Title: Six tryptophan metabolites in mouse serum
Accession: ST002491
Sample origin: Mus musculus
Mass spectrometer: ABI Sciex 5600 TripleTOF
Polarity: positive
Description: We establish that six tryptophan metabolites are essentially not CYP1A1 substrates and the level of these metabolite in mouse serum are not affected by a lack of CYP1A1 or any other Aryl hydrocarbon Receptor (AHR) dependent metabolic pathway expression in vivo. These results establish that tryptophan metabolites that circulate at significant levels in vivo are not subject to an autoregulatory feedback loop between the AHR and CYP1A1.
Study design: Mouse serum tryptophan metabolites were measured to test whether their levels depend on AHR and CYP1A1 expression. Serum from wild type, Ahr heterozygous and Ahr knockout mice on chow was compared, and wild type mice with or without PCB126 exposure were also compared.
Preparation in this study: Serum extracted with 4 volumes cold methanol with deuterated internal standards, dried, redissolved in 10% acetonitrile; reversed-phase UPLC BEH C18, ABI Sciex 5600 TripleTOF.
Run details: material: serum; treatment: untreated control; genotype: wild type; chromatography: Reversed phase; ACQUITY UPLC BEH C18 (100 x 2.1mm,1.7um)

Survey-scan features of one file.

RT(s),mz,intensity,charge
580,429.2466,2.0e2,-
580,272.1560,1.1e2,-
582,139.1112,1.1e2,-
582,69.9931,9.8e1,-
585,283.1523,5.7e2,-
585,359.2591,4.7e2,-
587,314.0909,2.0e3,-
587,261.1083,1.2e3,-
587,595.3675,1.1e3,1
587,181.1223,9.7e2,-
587,255.0905,7.7e2,-
587,590.4109,6.7e2,-
587,171.1382,4.9e2,-
587,223.1335,3.6e2,-
587,415.3105,3.6e2,1
587,263.1264,3.5e2,-
587,235.1705,2.9e2,-
587,279.1583,2.0e2,-
587,273.1034,1.7e2,-
587,195.1002,1.6e2,-
587,293.1343,1.5e2,-
587,115.0750,1.4e2,-
587,200.0973,8.5e1,-
587,249.1476,8.1e1,-
589,931.9730,1.2e3,-
589,172.9758,5.0e2,-
589,931.6756,4.8e2,2
589,142.9650,3.6e2,-
589,368.2718,3.1e2,-
589,426.3087,2.7e2,-
589,454.3027,2.4e2,-
589,496.3399,2.4e2,-
589,253.1802,2.3e2,-
589,397.1835,2.3e2,-
589,847.1587,2.0e2,-
589,441.2089,2.0e2,-
589,573.3860,1.8e2,-
589,85.9406,1.7e2,-
589,161.0967,1.7e2,-
589,249.1118,1.6e2,-
589,371.3191,1.2e2,-
589,130.1592,1.1e2,-
592,463.2881,1.7e3,-
592,458.3329,1.4e3,1
592,441.3052,5.7e2,-
592,847.4334,2.2e2,-
592,56.0494,7.6e1,-
594,60.0441,3.2e2,-
594,56.9642,6.3e1,-
596,251.1266,3.5e2,-
599,389.2517,2.2e3,1
599,191.1282,1.6e3,-
599,367.2690,6.7e2,-
599,299.1836,5.3e2,-
599,83.9965,3.9e2,-
599,634.4384,3.9e2,-
599,332.2122,3.1e2,-
599,396.2623,2.6e2,-
599,373.1874,1.6e2,-
599,186.2219,1.5e2,-
599,279.1815,1.4e2,-
599,541.3927,1.4e2,-
599,415.2315,1.3e2,-
601,433.2780,8.4e2,1
601,639.3927,6.5e2,1
601,428.3220,6.4e2,-
601,387.1993,5.8e2,-
601,401.2146,5.8e2,-
601,475.2877,4.6e2,-
601,425.3115,4.4e2,-
601,384.2969,4.3e2,-
601,73.0281,4.3e2,-
601,484.3510,3.9e2,-
601,503.3130,3.4e2,-
601,236.1665,3.4e2,-
601,371.1017,3.0e2,-
601,262.0509,2.7e2,-
601,410.2802,2.5e2,-
601,563.3741,2.3e2,-
601,253.1426,2.0e2,-
601,352.2381,1.8e2,-
601,194.1189,1.7e2,-
601,150.1273,1.7e2,-
601,154.9670,1.5e2,-
601,605.3898,1.5e2,-
601,138.9766,1.2e2,-
604,507.3137,1.3e3,1
604,502.3596,1.1e3,1
604,485.3333,4.0e2,-
604,411.2955,2.5e2,-
604,366.1367,2.4e2,-
604,108.0805,1.8e2,-
604,393.2970,1.6e2,-
604,99.9684,1.1e2,-
604,195.9126,9.5e1,-
606,344.1527,5.2e2,-
606,683.4160,3.1e2,-
608,932.4722,2.0e3,1
608,971.9241,1.5e3,3
608,934.1634,6.2e2,2
